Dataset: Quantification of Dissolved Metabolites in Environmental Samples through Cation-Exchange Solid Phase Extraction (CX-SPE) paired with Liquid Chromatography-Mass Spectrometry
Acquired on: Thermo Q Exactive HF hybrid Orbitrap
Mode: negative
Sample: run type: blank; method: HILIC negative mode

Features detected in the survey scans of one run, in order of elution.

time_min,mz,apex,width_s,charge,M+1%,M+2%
6.64,96.056,1.4e5,10,-,-,-
6.64,116.024,1.3e5,8,-,-,-
6.64,135.067,1.1e5,6,-,-,-
6.64,93.008,1.1e5,12,-,-,-
6.64,108.039,7.3e4,16,-,-,-
6.64,69.008,7.3e4,8,-,-,-
6.64,188.057,6.2e4,7,-,-,-
6.64,107.037,5.3e4,26,-,-,-
6.64,142.040,4.8e4,15,-,-,-
6.64,228.089,4.7e4,18,-,-,-
6.64,174.067,4.4e4,10,-,-,-
6.64,104.024,4.3e4,8,-,-,-
6.64,98.035,4.2e4,22,-,-,-
6.66,227.126,7.3e4,18,-,-,-
6.66,200.057,5.0e4,24,-,-,-
6.66,215.010,4.3e4,26,-,-,-
6.67,261.977,9.1e4,12,-,-,-
6.69,201.001,1.5e5,12,-,-,-
6.69,389.047,9.5e4,14,-,-,-
6.69,281.249,7.9e4,59,-,-,-
6.69,451.946,5.4e4,10,-,-,-
6.69,171.831,5.1e4,16,-,-,-
6.69,118.029,4.7e4,15,-,-,-
6.69,304.194,4.0e4,8,-,-,-
6.70,422.995,5.3e4,9,-,-,-
6.70,283.985,4.8e4,10,-,-,-
6.70,257.961,4.4e4,15,-,-,-
6.70,155.988,4.2e4,13,-,-,-
6.70,88.003,3.9e4,8,-,-,-
6.70,181.991,3.9e4,9,-,-,-
6.72,411.091,2.8e5,13,1,20,-
6.72,373.968,1.3e5,11,-,-,-
6.72,284.980,5.9e4,18,-,-,-
6.72,166.014,4.8e4,88,-,-,-
6.72,199.061,3.8e4,6,-,-,-
6.73,79.956,2.3e5,47,-,-,-
6.73,304.203,4.1e4,11,-,-,-
6.75,188.004,8.7e4,14,-,-,-
6.75,169.834,8.1e4,19,-,-,-
6.75,136.039,5.5e4,12,-,-,-
6.77,95.984,5.2e4,9,-,-,-
6.77,134.894,4.1e4,13,-,-,-
6.77,285.271,3.8e4,19,-,-,-
6.78,84.027,3.8e4,22,-,-,-
6.80,61.017,8.3e4,15,-,-,-
6.80,203.093,5.3e4,16,-,-,-
6.83,258.044,6.9e4,12,-,-,-
6.83,61.010,4.0e4,11,-,-,-
6.83,269.103,3.8e4,30,-,-,-
6.84,61.027,5.2e4,11,-,-,-
6.84,197.009,4.8e4,18,-,-,-
6.87,131.009,7.4e4,13,-,-,-
6.87,227.122,5.8e4,24,-,-,-
6.87,215.010,4.1e4,43,-,-,-
6.89,272.019,1.8e5,138,-,-,-
6.89,182.993,1.3e5,12,-,-,-
6.91,212.134,5.6e4,6,-,-,-
6.91,109.051,4.1e4,7,-,-,-
6.91,503.208,3.8e4,38,-,-,-
6.91,382.207,3.7e4,8,-,-,-
6.92,61.001,2.6e5,7,-,-,-
6.92,123.067,1.1e5,7,-,-,-
6.92,108.019,8.7e4,17,-,-,-
6.92,98.035,6.5e4,11,-,-,-
6.92,158.072,6.4e4,13,-,-,-
6.92,174.067,5.2e4,8,-,-,-
6.92,225.089,4.8e4,23,-,-,-
6.92,61.027,4.8e4,11,-,-,-
6.92,174.078,4.7e4,26,-,-,-
6.92,204.089,4.5e4,8,-,-,-
6.92,225.077,4.4e4,61,-,-,-
6.92,110.043,4.1e4,22,-,-,-
6.92,199.073,4.1e4,8,-,-,-
6.94,208.042,3.8e4,42,-,-,-
6.97,221.154,4.6e4,55,-,-,-
6.97,228.089,4.2e4,30,-,-,-
6.97,419.187,4.2e4,17,-,-,-
6.97,95.060,3.9e4,12,-,-,-
6.97,185.154,3.7e4,23,-,-,-
6.98,167.053,1.6e5,34,-,-,-
7.00,191.009,6.7e4,26,-,-,-
7.00,184.001,5.2e4,17,-,-,-
7.02,116.034,5.3e4,44,-,-,-
7.02,207.050,4.8e4,119,-,-,-
7.02,124.001,4.4e4,47,-,-,-
7.03,197.999,9.7e4,13,-,-,-
7.03,215.129,8.0e4,16,-,-,-
7.06,107.060,8.3e4,9,-,-,-
7.08,146.965,1.1e5,30,-,-,-
7.08,421.170,5.1e4,160,-,-,-
7.08,100.960,4.8e4,24,-,-,-
7.11,61.027,5.6e4,8,-,-,-
7.11,162.030,4.5e4,43,-,-,-
7.11,191.057,4.2e4,7,-,-,-
7.12,250.037,2.4e5,241,-,-,-
7.12,122.975,1.5e5,92,-,-,-
7.12,164.035,1.0e5,31,-,-,-
7.12,215.056,3.8e4,7,-,-,-
7.14,61.116,1.5e5,16,-,-,-
7.14,70.029,7.4e4,14,-,-,-
7.17,227.116,5.5e4,18,-,-,-
7.19,212.133,7.7e4,63,-,-,-
7.19,152.035,4.1e4,39,-,-,-
7.20,288.058,6.2e4,134,-,-,-
7.20,61.027,5.8e4,8,-,-,-
7.20,194.994,5.3e4,24,-,-,-
7.20,166.093,3.7e4,145,-,-,-
7.22,122.035,2.0e5,5,-,-,-
7.22,66.009,1.7e5,15,-,-,-
7.22,216.089,7.3e4,7,-,-,-
7.22,225.089,5.9e4,7,-,-,-
7.22,188.093,5.5e4,8,-,-,-
7.22,203.093,4.9e4,8,-,-,-
7.22,243.100,4.8e4,14,-,-,-
7.22,109.051,4.6e4,12,-,-,-
7.25,114.935,3.3e5,20,-,-,-
7.30,124.990,7.6e4,6,-,-,-
7.30,84.019,3.8e4,39,-,-,-
7.31,167.053,1.5e5,21,-,-,-
7.31,190.002,4.6e4,13,-,-,-
7.31,61.007,4.0e4,9,-,-,-
7.33,103.039,1.9e5,22,-,-,-
7.33,61.116,1.4e5,19,-,-,-
7.33,184.109,7.5e4,116,-,-,-
7.37,355.098,1.4e5,236,-,-,-
7.37,233.155,5.4e4,51,-,-,-
7.37,94.963,5.1e4,8,-,-,-
7.37,87.019,4.6e4,14,-,-,-
7.37,112.039,4.4e4,23,-,-,-
7.37,110.939,4.1e4,49,-,-,-
7.39,94.029,8.0e4,23,-,-,-
7.39,146.045,5.2e4,23,-,-,-
7.39,123.019,4.3e4,23,-,-,-
7.39,138.030,3.8e4,12,-,-,-
7.41,76.987,5.3e4,6,-,-,-
7.42,61.001,3.0e5,10,-,-,-
7.42,193.050,2.2e5,14,-,-,-
7.42,61.027,6.8e4,19,-,-,-
7.42,226.010,4.1e4,110,-,-,-
7.44,144.066,8.4e4,22,-,-,-
7.44,170.101,5.5e4,67,-,-,-
7.44,152.002,4.4e4,11,-,-,-
7.44,88.003,3.9e4,13,-,-,-
7.45,149.060,9.9e4,15,-,-,-
7.45,61.017,8.9e4,8,-,-,-
7.45,157.011,5.3e4,11,-,-,-
7.45,310.130,5.0e4,67,-,-,-
7.47,136.051,3.1e5,8,-,-,-
7.47,148.051,3.0e5,11,-,-,-
7.47,159.067,2.8e5,4,-,-,-
7.47,150.067,2.6e5,6,-,-,-
7.47,133.051,2.6e5,4,-,-,-
7.47,186.078,2.5e5,4,-,-,-
7.47,110.035,2.5e5,8,-,-,-
7.47,122.035,2.3e5,4,-,-,-
7.47,124.051,2.3e5,10,-,-,-
7.47,147.067,2.2e5,4,-,-,-
7.47,90.009,2.0e5,5,-,-,-
7.47,175.062,1.9e5,5,-,-,-
7.47,65.997,1.9e5,8,-,-,-
7.47,172.062,1.8e5,4,-,-,-
7.47,144.056,1.8e5,4,-,-,-
7.47,162.067,1.5e5,8,-,-,-
7.47,173.083,1.5e5,4,-,-,-
7.47,93.008,1.5e5,4,-,-,-
7.47,198.078,1.5e5,4,-,-,-
7.47,143.107,1.5e5,142,-,-,-
7.47,116.024,1.4e5,6,-,-,-
7.47,177.078,1.4e5,4,-,-,-
7.47,189.078,1.4e5,8,-,-,-
7.47,134.071,1.4e5,4,-,-,-
7.47,108.019,1.2e5,11,-,-,-
7.47,121.040,1.2e5,4,-,-,-
7.47,146.071,1.2e5,9,-,-,-
7.47,162.078,1.1e5,4,-,-,-
7.47,149.046,1.1e5,11,-,-,-
7.47,161.083,1.1e5,6,-,-,-
7.47,146.035,1.1e5,5,-,-,-
7.47,210.078,1.1e5,6,-,-,-
7.47,202.073,1.0e5,13,-,-,-
7.47,200.094,1.0e5,9,-,-,-
7.47,225.089,9.5e4,5,-,-,-
7.47,183.067,9.5e4,10,-,-,-
7.47,216.089,9.5e4,9,-,-,-
7.47,160.051,8.8e4,4,-,-,-
7.47,174.078,8.6e4,10,-,-,-
7.47,135.055,8.4e4,6,-,-,-
7.47,228.089,8.1e4,11,-,-,-
7.47,158.072,7.6e4,10,-,-,-
7.47,61.036,7.5e4,76,-,-,-
7.47,160.062,7.1e4,12,-,-,-
7.47,165.077,6.8e4,11,-,-,-
7.47,164.046,6.6e4,10,-,-,-
7.47,84.044,6.4e4,14,-,-,-
7.47,139.050,6.3e4,6,-,-,-
7.47,110.043,6.2e4,12,-,-,-
7.47,135.030,6.2e4,11,-,-,-
7.47,158.046,6.1e4,12,-,-,-
7.47,142.040,6.0e4,11,-,-,-
7.47,174.067,5.6e4,6,-,-,-
7.47,156.056,5.6e4,33,-,-,-
7.47,122.071,5.3e4,6,-,-,-
7.47,95.060,4.9e4,26,-,-,-
7.47,212.015,4.7e4,9,-,-,-
7.47,204.089,4.6e4,26,-,-,-
7.47,188.057,4.6e4,10,-,-,-
7.47,115.029,4.4e4,17,-,-,-
7.48,135.067,9.9e4,6,-,-,-
7.48,89.013,8.7e4,10,-,-,-
7.48,137.024,4.4e4,14,-,-,-
7.48,84.027,4.2e4,32,-,-,-
7.50,125.899,6.5e4,62,-,-,-
7.50,144.029,4.1e4,20,-,-,-
7.51,167.053,1.5e5,8,-,-,-
7.51,98.966,4.0e4,64,-,-,-
7.56,148.051,2.9e5,4,-,-,-
7.56,136.051,2.8e5,5,-,-,-
7.56,186.078,1.6e5,5,-,-,-
7.56,138.066,1.4e5,5,-,-,-
7.56,190.073,1.0e5,7,-,-,-
7.56,108.019,1.0e5,5,-,-,-
7.56,134.071,9.0e4,5,-,-,-
7.56,191.057,5.9e4,6,-,-,-
7.56,93.972,4.1e4,96,-,-,-
7.57,131.035,2.1e5,6,-,-,-
7.57,144.056,1.2e5,5,-,-,-
7.57,198.078,9.8e4,4,-,-,-
7.57,97.040,9.5e4,6,-,-,-
7.57,137.986,8.9e4,13,-,-,-
7.57,184.001,6.8e4,13,-,-,-
7.57,227.111,5.8e4,22,-,-,-
7.57,285.272,3.9e4,18,-,-,-
7.59,114.935,2.9e5,15,-,-,-
7.59,61.116,1.7e5,17,-,-,-
7.59,178.996,6.7e4,11,-,-,-
7.59,209.934,5.2e4,17,-,-,-
7.59,123.970,3.7e4,15,-,-,-
7.61,215.010,4.1e4,19,-,-,-
7.62,61.001,3.0e5,4,-,-,-
7.62,61.998,6.8e4,28,-,-,-
7.64,228.033,2.0e5,14,-,-,-
7.64,141.001,1.5e5,114,-,-,-
7.64,194.973,4.6e4,7,-,-,-
7.64,61.010,4.3e4,7,-,-,-
7.65,119.034,1.3e5,24,-,-,-
7.65,169.834,4.0e4,60,-,-,-
7.67,116.933,1.3e5,54,-,-,-
7.67,212.130,5.5e4,19,-,-,-
7.67,132.029,3.8e4,32,-,-,-
7.69,190.991,7.3e4,10,-,-,-
7.69,61.027,6.1e4,13,-,-,-
7.69,94.997,4.5e4,15,-,-,-
7.72,167.053,1.6e5,28,-,-,-
7.75,163.062,3.3e5,4,-,-,-
7.75,136.051,3.0e5,15,-,-,-
7.75,133.051,2.8e5,4,-,-,-
7.75,131.035,2.4e5,16,-,-,-
7.75,122.035,2.3e5,4,-,-,-
7.75,147.067,2.0e5,8,-,-,-
7.75,186.078,2.0e5,4,-,-,-
7.75,107.024,1.7e5,14,-,-,-
7.75,175.062,1.6e5,4,-,-,-
7.75,108.019,1.5e5,7,-,-,-
7.75,177.078,1.3e5,15,-,-,-
7.75,162.067,1.3e5,16,-,-,-
7.75,149.046,1.3e5,4,-,-,-
7.75,173.082,1.3e5,11,-,-,-
7.75,135.067,1.2e5,11,-,-,-
7.75,108.056,1.1e5,6,-,-,-
7.75,162.078,1.0e5,6,-,-,-
7.75,202.073,9.5e4,7,-,-,-
7.75,161.046,9.0e4,4,-,-,-
7.75,152.046,7.5e4,6,-,-,-
7.75,164.082,5.5e4,17,-,-,-
7.75,140.046,5.4e4,18,-,-,-
7.75,228.089,5.0e4,15,-,-,-
7.75,230.105,4.7e4,15,-,-,-
7.75,107.037,4.7e4,15,-,-,-
7.75,116.959,4.6e4,30,-,-,-
7.75,203.093,4.6e4,15,-,-,-
7.75,160.062,4.4e4,14,-,-,-
7.75,122.071,4.4e4,17,-,-,-
7.75,151.062,4.3e4,15,-,-,-
7.75,120.019,4.2e4,9,-,-,-
7.77,79.956,2.2e5,36,-,-,-
7.77,200.094,5.2e4,28,-,-,-
7.77,139.975,3.7e4,29,-,-,-
7.78,188.939,7.9e4,93,-,-,-
7.78,253.029,3.9e4,12,-,-,-
7.81,93.008,1.1e5,15,-,-,-
7.81,88.003,4.6e4,30,-,-,-
7.81,138.030,4.0e4,11,-,-,-
7.83,65.997,1.3e5,16,-,-,-
7.83,61.027,5.8e4,35,-,-,-
7.84,94.963,5.1e4,19,-,-,-
7.84,95.984,4.7e4,24,-,-,-
7.84,157.086,4.6e4,28,-,-,-
7.84,471.943,4.3e4,63,-,-,-
7.84,337.331,4.2e4,28,-,-,-
7.84,188.093,3.9e4,26,-,-,-
7.86,214.081,2.0e5,6,-,-,-
7.87,114.935,2.6e5,60,-,-,-
7.89,61.001,2.6e5,5,-,-,-
7.89,61.116,1.6e5,9,-,-,-
7.89,122.035,1.5e5,7,-,-,-
7.89,90.009,1.1e5,12,-,-,-
7.89,225.089,4.8e4,20,-,-,-
7.89,158.072,3.8e4,8,-,-,-
7.91,194.906,1.0e5,52,-,-,-
7.91,257.939,9.9e4,44,-,-,-
7.91,259.936,4.5e4,19,-,-,-
7.94,102.019,1.3e5,11,-,-,-
7.94,185.082,9.9e4,32,-,-,-
7.94,94.996,4.9e4,72,-,-,-
7.94,188.057,4.5e4,9,-,-,-
7.94,100.960,4.4e4,46,-,-,-
7.95,146.965,1.2e5,54,-,-,-
7.95,124.001,5.2e4,41,-,-,-
7.95,61.005,4.7e4,25,-,-,-
7.95,100.003,4.4e4,75,-,-,-
7.95,292.892,4.1e4,36,-,-,-
7.97,61.036,6.0e4,31,-,-,-
7.99,102.019,9.5e4,4,-,-,-
7.99,227.104,6.6e4,35,-,-,-
8.00,419.187,3.8e4,19,-,-,-
8.02,136.991,9.4e4,85,-,-,-
8.03,234.042,4.8e4,49,-,-,-
8.03,126.904,4.6e4,59,-,-,-
8.08,137.940,1.3e5,158,-,-,-
8.10,66.009,1.5e5,5,-,-,-
8.10,122.035,1.4e5,8,-,-,-
8.10,167.053,1.2e5,8,-,-,-
8.10,125.899,6.9e4,8,-,-,-
8.10,162.078,5.8e4,6,-,-,-
8.10,190.073,4.6e4,14,-,-,-
8.11,209.934,4.8e4,17,-,-,-
8.11,234.922,4.5e4,31,-,-,-
8.13,61.027,5.9e4,22,-,-,-
8.13,164.082,4.0e4,13,-,-,-
8.14,244.029,4.2e4,10,-,-,-
8.14,366.036,3.8e4,20,-,-,-
8.16,201.113,1.4e5,11,-,-,-
8.16,212.018,7.7e4,161,-,-,-
8.16,208.042,4.2e4,82,-,-,-
8.17,61.116,1.6e5,14,-,-,-
8.17,61.017,9.1e4,11,-,-,-
8.17,100.052,5.2e4,13,-,-,-
8.19,171.102,4.2e4,42,-,-,-
8.19,99.044,4.1e4,13,-,-,-
8.20,190.001,8.7e4,16,-,-,-
8.20,61.998,8.2e4,20,-,-,-
8.20,212.132,6.0e4,26,-,-,-
8.22,257.734,5.4e4,8,-,-,-
8.22,189.983,3.7e4,6,-,-,-
8.24,292.005,1.1e5,12,-,-,-
8.24,173.082,9.8e4,6,-,-,-
8.24,98.035,4.2e4,4,-,-,-
8.25,222.765,5.9e4,10,-,-,-
8.25,224.763,4.6e4,8,-,-,-
8.27,182.825,1.6e5,8,-,-,-
8.27,290.007,1.2e5,11,-,-,-
8.27,163.896,9.6e4,10,-,-,-
8.27,301.889,8.8e4,14,-,-,-
8.27,184.823,6.4e4,8,-,-,-
8.27,176.817,4.1e4,10,-,-,-
8.27,420.171,3.7e4,19,-,-,-
8.28,330.862,2.3e5,11,-,-,-
8.28,255.882,6.3e4,12,-,-,-
8.28,180.827,6.0e4,10,-,-,-
8.30,332.860,2.4e5,11,1,17,12
8.30,253.884,5.8e4,9,-,-,-
8.31,165.894,1.0e5,11,-,-,-
8.31,178.815,5.5e4,16,-,-,-
8.31,256.879,5.0e4,8,-,-,-
8.31,61.004,5.0e4,7,-,-,-
8.31,138.874,5.0e4,12,-,-,-
8.31,124.001,3.7e4,19,-,-,-
8.33,61.116,1.8e5,15,-,-,-
8.33,303.887,9.4e4,11,-,-,-
8.33,169.849,7.2e4,8,-,-,-
8.33,136.877,4.7e4,10,-,-,-
8.34,167.053,1.7e5,60,-,-,-
8.34,145.983,4.4e4,10,-,-,-
8.36,94.962,5.3e4,75,-,-,-
8.38,122.035,1.6e5,7,-,-,-
8.38,137.035,9.2e4,23,-,-,-
8.38,161.082,7.0e4,9,-,-,-
8.38,146.054,5.7e4,4,-,-,-
8.38,139.050,4.8e4,10,-,-,-
8.38,204.089,4.6e4,7,-,-,-
8.38,200.057,4.5e4,9,-,-,-
8.39,61.001,2.3e5,11,-,-,-
8.39,84.027,4.4e4,20,-,-,-
8.42,330.992,4.5e4,13,-,-,-
8.49,96.056,1.2e5,24,-,-,-
8.49,107.037,5.1e4,19,-,-,-
8.49,174.067,4.9e4,14,-,-,-
8.49,94.997,4.8e4,57,-,-,-
8.50,118.040,3.1e5,6,-,-,-
8.50,107.043,2.5e5,8,-,-,-
